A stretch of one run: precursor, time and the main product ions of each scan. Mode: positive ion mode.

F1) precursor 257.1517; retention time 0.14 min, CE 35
- dominant: 212.095
- trace: 90.092 212.010 212.061 212.138

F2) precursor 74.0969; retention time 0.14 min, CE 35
- dominant: 74.097
- trace: 74.061 74.111 74.116

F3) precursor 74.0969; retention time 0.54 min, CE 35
- dominant: 74.097
- trace: 56.050 56.684 61.821 63.056

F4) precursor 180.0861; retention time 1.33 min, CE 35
- dominant: 85.029 163.087
- major: 101.097

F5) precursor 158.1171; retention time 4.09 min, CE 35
- dominant: 158.117
- trace: 158.070 158.091 158.095 158.138 158.172

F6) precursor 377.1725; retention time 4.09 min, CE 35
- dominant: 212.095
- trace: 90.092 212.007 212.062 212.137 212.171

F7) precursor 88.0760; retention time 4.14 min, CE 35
- dominant: 72.081
- minor: 53.080 57.908 66.958

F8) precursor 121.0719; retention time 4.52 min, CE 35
- dominant: 61.040 62.044 63.045
- minor: 58.573 59.257

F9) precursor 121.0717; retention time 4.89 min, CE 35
- dominant: 61.040

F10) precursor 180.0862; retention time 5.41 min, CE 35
- dominant: 116.017
- major: 85.029 86.944 88.022 91.067 134.072

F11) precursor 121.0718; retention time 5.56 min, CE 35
- dominant: 51.354 52.182 59.315 62.942 66.009 68.487 90.091 91.287

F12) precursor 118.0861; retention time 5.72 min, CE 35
- dominant: 72.081
- minor: 118.086

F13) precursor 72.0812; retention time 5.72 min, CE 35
- dominant: 72.081
- major: 57.058
- minor: 55.055
- trace: 53.039 56.050

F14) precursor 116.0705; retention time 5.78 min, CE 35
- dominant: 70.066
- major: 116.071

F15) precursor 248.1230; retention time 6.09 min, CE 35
- dominant: 116.071
- minor: 70.066
- trace: 116.036 116.101

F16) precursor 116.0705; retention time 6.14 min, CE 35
- dominant: 70.066
- major: 116.071

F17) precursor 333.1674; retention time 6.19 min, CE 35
- dominant: 212.094
- trace: 212.014 212.052 212.128

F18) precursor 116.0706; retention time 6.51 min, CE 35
- dominant: 70.066
- major: 116.071

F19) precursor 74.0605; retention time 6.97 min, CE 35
- dominant: 52.883 69.591

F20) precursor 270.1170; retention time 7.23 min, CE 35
- dominant: 90.055
- trace: 90.035 90.079

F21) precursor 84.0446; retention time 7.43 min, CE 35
- dominant: 84.045
- minor: 56.050

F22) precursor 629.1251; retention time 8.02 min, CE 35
- dominant: 315.066
- minor: 255.046 271.077 289.087 412.104 424.104 456.093 514.099 629.125
- trace: 141.102 442.122 470.110 474.107 539.131

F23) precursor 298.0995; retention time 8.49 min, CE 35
- dominant: 151.048 152.032 253.080
- major: 61.917 169.058 199.231 208.065 257.062

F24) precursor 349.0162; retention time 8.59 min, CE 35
- dominant: 233.043
- major: 199.049 205.011 207.974 259.021 261.038 305.027
- minor: 159.006 171.017 187.001 219.027 231.998 233.008 278.004

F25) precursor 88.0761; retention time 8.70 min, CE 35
- dominant: 72.081
- major: 77.795
- minor: 57.643 57.981 61.131 71.205

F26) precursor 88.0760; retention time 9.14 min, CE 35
- dominant: 72.081
- minor: 59.082 65.051 65.054

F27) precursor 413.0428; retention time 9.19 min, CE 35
- dominant: 315.066
- minor: 229.066 255.046 271.077 287.071 289.087
- trace: 185.077 201.108 227.089 245.098 261.093 273.058 297.057 315.034

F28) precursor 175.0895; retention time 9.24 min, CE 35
- dominant: 159.076
- major: 70.066 102.055 113.071 131.036

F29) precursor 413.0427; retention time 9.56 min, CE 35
- dominant: 315.067
- minor: 227.087 229.067 255.045 261.093 271.077 273.056 287.072 289.087 297.056
- trace: 183.098 185.077 201.109 245.098

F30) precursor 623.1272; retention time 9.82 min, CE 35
- dominant: 287.054 305.065 331.044
- major: 243.065
- minor: 217.085 225.054 261.075 269.044 349.054
- trace: 199.076 219.065 231.066 245.044 289.033

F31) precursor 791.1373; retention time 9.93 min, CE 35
- dominant: 160.060 366.021
- major: 123.924 331.657 345.086 548.988

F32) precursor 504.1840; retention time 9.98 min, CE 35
- dominant: 212.095
- trace: 212.129 212.176

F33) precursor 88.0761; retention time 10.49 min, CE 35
- dominant: 72.081
- minor: 54.167 57.442 62.956 65.683 68.382

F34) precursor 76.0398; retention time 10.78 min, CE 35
- dominant: 62.283 67.454 76.040

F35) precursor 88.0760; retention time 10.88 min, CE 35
- dominant: 72.081
- major: 56.702 61.609 66.702 72.517

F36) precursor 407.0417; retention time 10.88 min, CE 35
- dominant: 215.016
- trace: 50.965 78.932 169.931 174.103 199.937 204.197 215.036

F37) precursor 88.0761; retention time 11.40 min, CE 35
- dominant: 72.081
- major: 64.440 80.100 80.678
- minor: 51.669

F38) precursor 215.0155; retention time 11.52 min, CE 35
- dominant: 215.017
- major: 74.097 146.825 171.991
- minor: 147.079

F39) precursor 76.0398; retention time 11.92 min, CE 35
- dominant: 76.040
- major: 56.307 57.336 59.778 60.338 61.539 64.855 64.878 68.317 68.732 69.180 70.520 73.861 74.448

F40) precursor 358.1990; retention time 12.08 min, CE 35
- dominant: 212.094
- trace: 212.061 212.138 212.175

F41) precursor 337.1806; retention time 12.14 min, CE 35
- dominant: 191.076
- trace: 191.113 191.146

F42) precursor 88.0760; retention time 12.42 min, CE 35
- dominant: 72.081
- major: 53.178 68.511 71.796
- minor: 50.603

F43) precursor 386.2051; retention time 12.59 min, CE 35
- dominant: 175.119 212.095
- minor: 116.071
- trace: 60.056 70.066 130.098 157.108 158.092 175.058 212.016

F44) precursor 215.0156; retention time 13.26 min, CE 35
- dominant: 62.039 120.845 215.016

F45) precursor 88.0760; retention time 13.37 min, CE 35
- dominant: 72.082
- major: 59.504 59.687 70.773 77.958

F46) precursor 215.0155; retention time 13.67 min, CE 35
- dominant: 72.051 74.097 114.133 141.089 202.245 212.153 215.017

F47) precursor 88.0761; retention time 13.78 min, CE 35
- dominant: 72.081
- major: 76.837
- minor: 57.603 59.399 59.564

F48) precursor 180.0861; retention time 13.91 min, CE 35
- dominant: 174.985

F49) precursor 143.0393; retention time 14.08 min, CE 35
- dominant: 120.024
- minor: 97.008
- trace: 87.958 124.938

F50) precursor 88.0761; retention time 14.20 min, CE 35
- dominant: 72.082
- major: 64.122 72.001 81.481 86.041

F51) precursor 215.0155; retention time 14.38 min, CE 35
- dominant: 58.070 88.977 148.962

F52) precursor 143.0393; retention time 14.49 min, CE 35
- dominant: 120.024
- minor: 97.008
- trace: 79.072 109.966 124.938

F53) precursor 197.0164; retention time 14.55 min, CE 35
- dominant: 174.001 174.985
- minor: 192.011
- trace: 52.007

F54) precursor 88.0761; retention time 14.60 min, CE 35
- dominant: 72.081
- major: 60.222 62.461 63.850 68.691 72.362 75.984 82.834 86.031

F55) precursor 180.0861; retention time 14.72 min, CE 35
- dominant: 85.029 174.985
- major: 154.140 169.149 180.083

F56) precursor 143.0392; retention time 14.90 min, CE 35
- dominant: 120.024
- minor: 97.008
- trace: 93.102 98.060 102.014

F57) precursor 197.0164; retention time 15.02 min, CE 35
- dominant: 174.001 174.984
- minor: 155.990 192.011
- trace: 197.017

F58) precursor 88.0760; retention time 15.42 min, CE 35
- dominant: 72.082
- major: 51.525 67.525 70.571
- minor: 62.496

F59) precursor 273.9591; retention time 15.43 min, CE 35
- dominant: 256.932
- major: 87.066 176.934

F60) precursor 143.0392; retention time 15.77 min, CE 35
- dominant: 120.024
- minor: 97.008
- trace: 54.952 78.998 98.060 102.013

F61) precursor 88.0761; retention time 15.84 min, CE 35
- dominant: 72.081
- major: 70.376 80.177 84.046
- minor: 51.385 53.279 54.422 57.266 71.528

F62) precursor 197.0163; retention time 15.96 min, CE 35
- dominant: 174.000 174.985
- minor: 61.930 82.100 194.839

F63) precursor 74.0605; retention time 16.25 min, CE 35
- dominant: 60.076

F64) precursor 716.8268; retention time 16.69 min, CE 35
- dominant: 128.953 446.845
- minor: 464.855 486.838
- trace: 62.982 128.911 128.992 340.880 358.892 380.873 504.848

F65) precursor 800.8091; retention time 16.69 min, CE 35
- dominant: 128.953
- minor: 552.810
- trace: 128.917 128.995 446.845

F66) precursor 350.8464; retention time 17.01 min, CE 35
- dominant: 160.901
- major: 144.927
- trace: 160.845 160.930 160.953 176.876 266.864

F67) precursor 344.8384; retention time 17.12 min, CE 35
- dominant: 160.901 176.875
- trace: 144.927 160.848 160.878 176.814 176.943 180.872

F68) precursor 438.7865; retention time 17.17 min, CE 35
- dominant: 176.875
- trace: 176.818 176.850 176.906 176.941

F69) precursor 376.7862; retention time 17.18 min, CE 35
- dominant: 176.875
- trace: 176.816 176.850 176.943

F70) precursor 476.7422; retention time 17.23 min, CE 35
- dominant: 176.875
- minor: 314.786
- trace: 176.813 176.944

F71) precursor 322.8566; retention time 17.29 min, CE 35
- dominant: 160.901
- major: 176.875
- minor: 94.930
- trace: 106.121 247.261

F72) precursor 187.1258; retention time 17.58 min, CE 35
- dominant: 88.022
- major: 146.925 162.899 187.127
- minor: 83.086 96.017 108.985 117.938 125.960 128.954

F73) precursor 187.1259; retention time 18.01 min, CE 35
- dominant: 88.022 187.127
- major: 146.925
- minor: 128.953

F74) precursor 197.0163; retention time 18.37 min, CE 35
- dominant: 174.001 174.985
- minor: 192.012
- trace: 83.962

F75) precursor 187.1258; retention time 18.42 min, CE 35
- dominant: 88.022
- major: 187.127
- minor: 83.086 146.926

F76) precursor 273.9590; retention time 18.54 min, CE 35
- dominant: 256.934
- major: 76.736 88.727 91.289 108.011 111.629 116.471 118.219 136.733
- minor: 50.376 51.748 52.790 54.424 100.929

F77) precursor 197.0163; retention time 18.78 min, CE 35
- dominant: 174.001 174.985
- minor: 192.012
- trace: 52.911 104.916 155.990

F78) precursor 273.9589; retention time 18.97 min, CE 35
- dominant: 91.286 256.932
- major: 51.814 57.506 82.376 84.803 113.934 260.605

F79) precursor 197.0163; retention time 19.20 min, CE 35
- dominant: 174.001 174.985
- minor: 155.990 192.012
- trace: 51.938 91.093 156.974 192.996 197.017

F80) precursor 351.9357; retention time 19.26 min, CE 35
- dominant: 316.900
- major: 57.027 84.049 334.910

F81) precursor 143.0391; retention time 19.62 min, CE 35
- dominant: 120.023
- minor: 97.008
- trace: 78.998 96.944 98.060 102.013 119.989 126.055 130.958 143.040

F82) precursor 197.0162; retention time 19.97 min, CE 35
- dominant: 174.000 174.984
- minor: 192.011
- trace: 56.916 155.990 156.974 162.169

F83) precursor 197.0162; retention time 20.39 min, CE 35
- dominant: 174.000 174.984
- minor: 192.012
- trace: 64.976

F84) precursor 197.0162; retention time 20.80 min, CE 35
- dominant: 174.001 174.985
- minor: 155.990 192.012
- trace: 97.997 105.116

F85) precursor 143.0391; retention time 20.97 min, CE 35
- dominant: 120.023
- minor: 97.008
- trace: 53.061 55.947 78.998 83.953 102.014 124.937 138.915 143.040

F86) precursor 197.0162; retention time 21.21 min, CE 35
- dominant: 174.001 174.985
- minor: 192.012
- trace: 89.932 114.959 117.937 155.990 192.996 197.016

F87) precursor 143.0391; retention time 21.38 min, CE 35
- dominant: 120.023
- minor: 97.008
- trace: 70.025 78.998 97.102 102.013 120.057 143.039

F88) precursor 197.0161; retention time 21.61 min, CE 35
- dominant: 174.001 174.985
- minor: 192.011
- trace: 83.929 114.964 145.001 155.992

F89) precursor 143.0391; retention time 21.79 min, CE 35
- dominant: 120.023
- minor: 97.008
- trace: 62.928 78.998 97.102 98.060 102.013 119.989 127.127 130.117 143.039

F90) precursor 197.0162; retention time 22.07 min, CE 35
- dominant: 174.001 174.985
- minor: 155.990 192.012
- trace: 63.065 73.924 156.974 192.995 197.018

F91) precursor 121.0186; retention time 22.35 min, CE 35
- dominant: 69.342 72.583 78.307 90.576 91.287

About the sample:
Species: Mus musculus
MS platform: Thermo Q Exactive Orbitrap
Time: embryonic day 12
Treatment: 13C-glucose infusion of dam for 3 hours
Material: maternal serum
Genotype: Akita diabetic dam
Health: diabetic pregnancy (hyperglycemic)
Project: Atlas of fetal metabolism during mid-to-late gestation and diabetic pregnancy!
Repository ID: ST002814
